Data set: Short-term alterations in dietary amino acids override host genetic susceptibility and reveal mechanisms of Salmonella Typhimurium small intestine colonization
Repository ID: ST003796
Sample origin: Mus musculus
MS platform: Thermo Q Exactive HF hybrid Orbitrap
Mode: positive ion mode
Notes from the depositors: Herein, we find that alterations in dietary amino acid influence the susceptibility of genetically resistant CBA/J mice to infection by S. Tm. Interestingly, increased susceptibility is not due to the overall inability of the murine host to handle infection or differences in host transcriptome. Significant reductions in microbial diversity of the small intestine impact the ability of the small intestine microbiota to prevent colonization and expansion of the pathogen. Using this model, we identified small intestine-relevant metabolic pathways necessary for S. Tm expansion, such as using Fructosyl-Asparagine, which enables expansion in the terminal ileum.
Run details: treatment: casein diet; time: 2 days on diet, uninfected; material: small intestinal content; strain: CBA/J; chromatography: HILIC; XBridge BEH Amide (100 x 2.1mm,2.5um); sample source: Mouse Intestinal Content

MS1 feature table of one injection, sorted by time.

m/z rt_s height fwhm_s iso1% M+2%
279.2318 89 1.6e6 6 18 -
496.3629 89 8.0e5 6 32 -
392.2099 89 1.7e6 4 19 -
214.2530 89 7.6e5 3 14 -
359.1885 89 7.1e5 4 17 -
230.2479 89 5.8e5 3 15 -
399.1811 89 4.7e5 4 21 -
277.2162 90 6.2e5 7 21 -
466.3527 90 5.1e5 6 33 -
377.1992 90 4.3e5 4 22 -
202.1438 90 4.2e5 3 - -
184.1333 90 7.1e5 3 12 -
333.1443 90 3.9e5 5 - -
320.2946 90 1.5e6 4 23 -
181.0261 90 5.6e5 3 - -
258.1700 90 3.5e5 4 - -
382.2434 90 3.4e5 9 - -
237.1696 91 1.4e6 3 13 -
430.3890 91 5.0e5 3 - -
420.0415 91 3.5e5 3 - -
137.0710 91 3.4e5 3 - -
245.1383 91 5.5e5 3 - -
402.3577 91 4.7e5 4 - -
217.1799 91 3.2e5 5 - -
264.0536 91 5.6e5 3 - -
193.1435 91 5.0e5 4 - -
289.1181 91 5.3e5 4 - -
281.1958 91 3.7e5 4 - -
370.3313 92 2.5e6 4 19 -
334.2739 92 1.5e6 5 - -
544.2938 92 5.5e5 4 - -
433.2253 92 5.0e5 3 - -
450.3575 92 4.4e5 4 - -
304.2843 92 8.3e5 3 - -
532.3303 92 8.0e5 4 24 -
628.4053 92 4.6e5 4 47 -
466.2469 92 4.4e5 4 - -
268.1753 92 3.8e5 3 - -
452.1771 92 3.5e5 5 - -
578.3767 92 3.5e6 4 - -
562.3407 92 2.1e6 3 32 -
482.3474 92 1.7e6 4 - -
436.3784 92 1.5e6 4 31 -
557.3617 92 9.5e5 3 - -
385.3462 92 7.2e5 4 36 -
626.4261 92 5.5e5 3 57 -
599.2862 92 5.2e5 3 34 -
547.3128 92 4.0e5 6 - -
431.2194 92 3.6e5 2 - -
656.4368 92 3.5e5 4 - -
506.3299 92 3.3e5 4 - -
498.3787 92 2.7e6 4 34 -
598.4323 92 2.4e6 4 - -
484.3632 92 2.0e6 4 34 -
348.2965 92 1.8e6 4 - -
468.3683 92 1.1e6 4 35 -
579.3905 92 9.1e5 3 57 -
372.2202 92 8.1e5 3 31 -
426.3211 92 7.5e5 3 - -
362.3051 92 6.3e5 8 - -
348.2886 92 5.5e5 4 - -
412.3057 92 5.0e5 4 - -
561.3786 92 4.6e5 4 - -
525.3743 92 4.5e5 4 - -
546.3457 92 3.9e5 3 - -
376.1965 92 3.8e5 5 - -
402.1942 92 3.3e5 4 - -
581.2853 92 3.2e5 4 - -
468.2625 93 3.5e6 4 24 6
100.0758 93 2.5e6 1 - -
372.3472 93 2.1e6 4 23 -
170.1176 93 1.8e6 4 13 -
564.3204 93 1.6e6 5 31 -
612.4104 93 1.3e6 4 29 -
343.2953 93 1.1e6 4 - -
353.2682 93 8.6e5 4 - -
430.3163 93 8.4e5 3 - -
188.1281 93 7.6e5 3 - -
538.3197 93 7.5e5 5 45 -
555.3460 93 5.9e5 3 45 -
165.0910 93 5.9e5 4 - -
85.0288 93 5.8e5 2 - -
410.2901 93 5.7e5 2 - -
306.2427 93 5.6e5 3 - -
87.0740 93 5.3e5 4 - -
357.1825 93 5.0e5 4 - -
418.2587 93 4.8e5 3 36 -
342.3000 93 4.6e5 4 - -
449.3260 93 4.5e5 3 - -
300.2897 93 4.4e5 4 - -
522.3249 93 4.0e5 7 - -
451.2358 93 3.9e5 4 - -
348.9504 93 3.8e5 3 - -
482.3239 93 3.8e5 3 - -
364.3207 93 3.7e5 4 - -
335.2774 93 3.7e5 5 - -
626.3896 93 3.7e5 4 - -
458.3476 93 3.2e5 4 - -
86.8232 93 3.0e6 4 - -
522.3554 93 2.0e6 4 30 -
86.8240 93 1.5e6 4 - -
573.3568 93 1.1e6 7 - -
346.2922 93 1.1e6 3 - -
530.3145 93 1.0e6 3 21 -
456.3318 93 8.2e5 4 - -
348.9431 93 7.9e5 3 - -
345.6648 93 7.9e5 4 - -
428.2101 93 7.7e5 3 29 -
401.3413 93 7.5e5 3 36 -
371.3272 93 7.2e5 4 - -
579.3781 93 6.7e5 3 - -
562.3043 93 6.5e5 3 - -
375.3293 93 6.5e5 4 - -
114.0913 93 6.0e5 4 - -
171.1380 93 6.0e5 4 - -
568.3398 93 5.8e5 4 45 -
223.1540 93 5.7e5 4 - -
116.0705 93 5.6e5 8 - -
379.2241 93 5.3e5 4 - -
272.2583 93 5.3e5 4 - -
142.1227 93 4.9e5 4 - -
415.3206 93 4.5e5 4 - -
420.2744 93 4.0e5 4 - -
344.2797 93 3.9e5 4 - -
105.9538 93 3.9e5 3 - -
622.4310 93 3.6e5 3 - -
253.1645 93 3.5e5 4 - -
382.2587 93 3.4e5 3 - -
267.1801 93 3.3e5 4 - -
559.3775 93 3.3e5 5 - -
524.3710 93 1.3e6 4 - -
546.3094 93 1.3e6 6 - -
377.2088 93 1.1e6 3 - -
375.1927 93 1.0e6 4 - -
429.3725 93 8.6e5 3 29 -
593.3336 93 8.5e5 4 41 -
470.3837 93 8.2e5 3 - -
544.3400 93 7.9e5 7 55 -
640.4415 93 7.7e5 3 - -
642.4210 93 6.2e5 3 41 -
540.3354 93 5.9e5 3 - -
640.4051 93 5.5e5 4 - -
285.2059 93 5.3e5 4 - -
429.2997 93 4.5e5 4 - -
345.6578 93 4.5e5 3 - -
162.0761 93 4.2e5 16 - -
494.3241 93 4.0e5 3 - -
463.3051 93 3.7e5 2 - -
393.2036 93 3.7e5 4 - -
80.0498 93 3.3e5 25 - -
599.4351 94 8.7e5 4 33 -
480.3319 94 7.3e5 4 - -
578.3359 94 6.8e5 3 - -
103.9556 94 6.8e5 3 - -
383.3304 94 6.3e5 4 - -
571.3410 94 5.9e5 5 59 -
270.1910 94 5.6e5 4 - -
209.1384 94 4.9e5 4 - -
426.1943 94 4.5e5 4 - -
532.2938 94 4.3e5 3 - -
314.2170 94 3.7e5 3 - -
386.3259 94 3.6e5 4 - -
614.3170 94 3.5e5 4 - -
88.0760 94 3.4e5 6 - -
436.1821 94 9.5e5 4 - -
614.4265 94 5.2e5 4 44 -
383.2941 94 3.9e5 2 - -
189.1485 94 3.8e5 3 - -
135.1168 94 3.6e5 3 - -
371.0697 94 3.5e5 4 - -
536.3048 94 3.4e5 5 - -
516.3003 94 2.6e6 4 21 -
529.2940 94 2.0e6 4 37 -
536.3251 94 1.6e6 4 - -
552.3470 94 8.4e5 3 - -
454.3527 94 7.8e5 3 - -
587.3725 94 5.9e5 4 44 -
648.3740 94 5.7e5 3 32 -
91.0545 94 5.1e5 9 - -
416.2278 94 4.8e5 4 - -
483.3511 94 4.7e5 5 - -
417.3362 94 4.7e5 4 - -
431.3156 94 4.0e5 5 - -
574.3602 94 4.0e5 7 - -
359.1979 94 3.8e5 4 - -
591.3176 94 3.4e5 3 - -
554.3145 94 3.3e5 4 - -
418.3316 94 7.3e5 4 - -
155.1543 94 3.9e5 4 - -
534.3093 95 3.5e6 4 29 5
436.2692 95 4.0e5 5 - -
434.1665 95 3.6e5 4 - -
997.5848 95 1.8e6 4 63 -
478.2622 95 7.2e5 8 - -
537.3283 95 5.5e5 4 - -
520.3094 95 3.3e5 7 - -
476.3066 96 3.7e5 3 - -
556.3300 96 1.2e6 6 - -
499.3197 96 9.1e5 5 - -
462.2669 96 5.9e5 8 - -
126.0219 96 5.6e5 5 - -
432.2802 96 3.8e5 4 - -
543.3460 96 3.7e5 6 - -
402.2849 96 4.8e5 4 - -
1014.6104 96 3.3e5 4 67 -
503.3030 96 4.8e5 6 - -
519.3263 97 3.5e6 5 24 -
580.3512 97 3.1e6 5 32 5
575.3723 97 6.1e5 5 - -
129.3305 97 5.4e5 5 - -
557.3340 97 4.2e5 4 - -
105.0699 97 3.9e5 6 - -
74.0964 97 2.1e6 4 - -
995.5687 97 1.0e6 7 60 -
1016.6267 97 5.1e5 4 63 20
522.2859 97 8.8e5 12 30 -
1030.6060 97 4.5e5 5 - -
1014.5824 97 4.2e5 6 - -
545.3615 97 4.8e5 7 - -
870.5543 97 3.3e5 4 51 -
118.0861 98 4.2e5 23 - -
1013.5789 98 7.2e5 6 - -
92.0372 100 7.8e5 7 - -
559.3408 101 3.5e5 8 - -
503.3146 102 9.3e5 18 29 -
536.2649 102 4.8e5 11 - -
97.0398 102 3.4e5 3 - -
74.0964 102 3.2e6 5 - -
74.0964 104 3.1e6 1 - -
363.2164 105 4.7e5 6 - -
102.1278 105 6.3e5 5 - -
116.0705 105 5.6e5 17 6 -
74.0964 106 3.6e6 4 - -
323.1965 106 3.7e5 6 21 -
92.0372 106 7.8e5 7 - -
594.3998 106 3.6e6 4 37 -
621.4107 106 4.0e5 6 37 -
130.1591 106 1.3e6 3 - -
622.4310 106 4.9e5 5 40 -
599.3551 107 3.8e5 4 41 -
579.3790 107 3.8e5 5 19 -
86.8239 108 1.4e6 3 - -
626.4260 108 4.9e5 4 48 -
346.2921 108 5.3e5 4 - -
345.6647 108 4.3e5 4 - -
348.9429 108 4.2e5 4 - -
86.8232 109 1.6e6 3 - -
92.0372 109 8.1e5 13 - -
484.3631 109 7.7e5 6 25 -
74.0964 109 3.4e6 9 - -
162.0761 109 3.7e5 38 - -
130.1590 109 3.4e6 4 10 -
534.3457 109 9.8e5 4 37 7
401.3413 109 5.9e5 3 32 -
436.3783 109 5.0e5 4 27 -
97.0398 110 1.8e6 2 6 -
102.1278 110 7.2e5 4 - -
760.3835 110 5.1e5 4 - -
482.3475 111 3.0e6 5 32 -
397.1791 111 2.5e6 4 20 5
612.4103 111 1.9e6 4 34 7
269.0898 111 1.7e6 5 - -
548.3250 111 1.0e6 9 - -
234.1488 111 9.3e5 4 13 -
430.3162 111 8.6e5 4 23 -
516.1949 111 8.2e5 4 15 10
746.4044 111 7.4e5 5 47 13
456.3317 111 7.0e5 4 26 -
656.4365 111 4.4e5 3 38 -
514.1845 111 4.0e5 4 - -
492.2024 111 2.8e6 4 - -
495.2043 111 1.9e6 4 28 -
711.4214 111 1.0e6 4 47 10
495.2155 111 7.6e5 4 10 -
382.2588 111 3.5e5 3 - -
246.1017 111 3.6e6 5 - -
515.1906 112 3.3e6 4 - -
291.1453 112 1.6e6 6 14 -
155.1543 112 9.5e5 4 10 -
230.1008 112 8.5e5 4 - -
538.2666 112 3.4e5 4 - -
292.1657 112 1.5e6 6 14 7
371.3267 112 5.6e5 4 24 -
228.0911 112 5.3e5 4 - -
642.4209 112 5.8e5 8 - -
549.3285 113 3.7e5 7 - -
744.3887 113 4.3e5 4 41 -
428.3006 113 3.9e5 4 21 -
124.0586 114 4.1e5 1 - -
480.2778 115 1.5e6 18 31 -
283.1750 115 7.2e5 8 15 -
256.1754 116 2.1e6 8 10 -
300.2016 116 2.0e6 8 - -
212.1493 116 1.1e6 7 - -
432.2802 116 5.8e5 7 - -
344.2278 116 9.0e5 8 18 -
388.2539 116 6.6e5 8 19 -
476.3066 116 4.4e5 8 22 -
240.1805 116 4.0e5 7 13 -
614.4261 117 1.5e6 7 36 -
508.3270 117 3.8e5 7 - -
480.3319 118 3.9e5 8 28 -
343.2954 119 8.5e5 11 21 -
168.1231 119 6.1e5 2 8 -
79.0215 120 1.2e6 2 - -
151.0966 120 1.8e6 3 7 -
168.1231 121 6.6e5 4 - -
298.0968 121 3.9e5 9 - -
151.0966 121 1.8e6 4 7 -
468.3320 121 3.5e5 13 - -
74.0964 121 3.3e6 7 - -
79.0215 121 1.9e6 5 - -
227.1390 122 7.8e5 6 14 -
118.0862 122 3.5e5 24 - -
456.1688 122 4.8e5 8 25 -
529.2942 123 1.1e6 13 29 -
116.0706 123 5.0e5 7 6 -
628.4054 123 4.4e5 12 - -
121.0396 125 3.7e5 5 - -
139.0503 125 3.5e5 5 - -
546.3095 126 4.6e5 13 - -
334.1971 126 4.3e5 5 18 -
289.1394 126 2.2e6 6 13 -
279.1339 126 5.6e5 6 17 -
454.3526 126 4.0e5 11 - -
324.1917 126 3.3e5 6 19 -
534.3094 126 2.6e6 12 - -
516.3003 126 1.8e6 12 - -
520.2703 126 5.6e5 18 - -
543.3462 126 3.8e5 12 25 -
550.3866 126 3.7e5 13 - -
166.0863 127 3.2e5 6 - -
536.3252 127 1.2e6 15 - -
517.3115 127 7.2e5 12 - -
297.1445 127 4.0e5 5 17 -
513.2994 128 2.9e6 13 - -
535.3129 128 7.3e5 12 - -
517.3022 128 4.0e5 12 - -
537.3285 128 3.5e5 14 - -
418.3315 128 5.6e5 11 - -
116.0705 128 5.6e5 2 - -
648.3740 128 4.1e5 12 - -
192.0689 128 3.5e5 4 - -
514.3023 129 8.1e5 13 - -
92.0372 129 7.9e5 4 - -
317.1343 130 2.0e6 7 14 -
116.0705 130 5.4e5 11 - -
122.0964 130 1.0e6 10 11 -
521.3431 131 1.4e6 12 - -
147.0441 131 9.8e5 2 - -
526.3772 131 4.9e5 11 - -
413.1740 131 4.0e5 7 - -
222.0761 131 5.6e5 5 - -
369.0539 132 3.4e5 9 - -
147.0441 132 1.0e6 3 10 -
92.0372 132 7.5e5 6 7 -
220.1180 132 2.7e6 5 11 -
522.3554 133 3.0e6 13 32 -
544.3398 133 5.2e5 16 36 -
102.1278 133 9.7e5 18 - -
998.5892 133 3.8e5 10 - -
402.2849 135 1.4e6 9 25 4
514.2659 135 7.9e5 8 - -
997.5829 135 5.6e5 22 - -
491.2498 135 3.6e5 7 27 -
102.1278 135 1.1e6 9 - -
439.2549 135 3.7e5 8 - -
127.0502 135 3.6e5 7 - -
510.3556 135 6.2e5 12 - -
456.2226 135 6.5e5 8 - -
92.0372 136 8.5e5 2 - -
522.2860 137 7.5e5 27 31 6
500.3576 137 5.5e5 11 - -
587.3724 137 4.3e5 11 - -
593.3334 137 4.6e5 28 - -
556.2573 138 4.7e5 11 - -
545.3615 138 5.6e5 19 38 -
74.0964 139 2.7e6 1 - -
139.0502 140 3.5e6 1 - -
561.3369 140 6.9e5 8 40 -
116.0705 141 3.9e5 3 - -
482.3237 142 1.1e6 13 24 -
74.0964 142 2.5e6 8 8 -
996.5723 142 1.2e6 13 - -
502.2996 143 1.5e6 21 - -
502.3102 143 1.8e6 20 - -
301.1182 143 4.8e5 9 18 -
410.1809 144 4.5e5 11 26 -
116.0705 144 3.8e5 3 - -
638.3468 144 9.7e5 6 35 -
121.0396 144 7.4e5 6 - -
129.3305 144 6.2e5 18 - -
995.5689 144 1.9e6 12 - -
1017.6300 144 4.7e5 12 - -
652.3258 144 3.6e5 7 46 -
213.1234 144 3.4e5 5 - -
1009.5482 145 3.8e5 11 62 -
1000.6035 145 3.1e6 17 - -
520.3295 145 1.0e6 15 - -
498.2787 145 6.5e5 14 - -
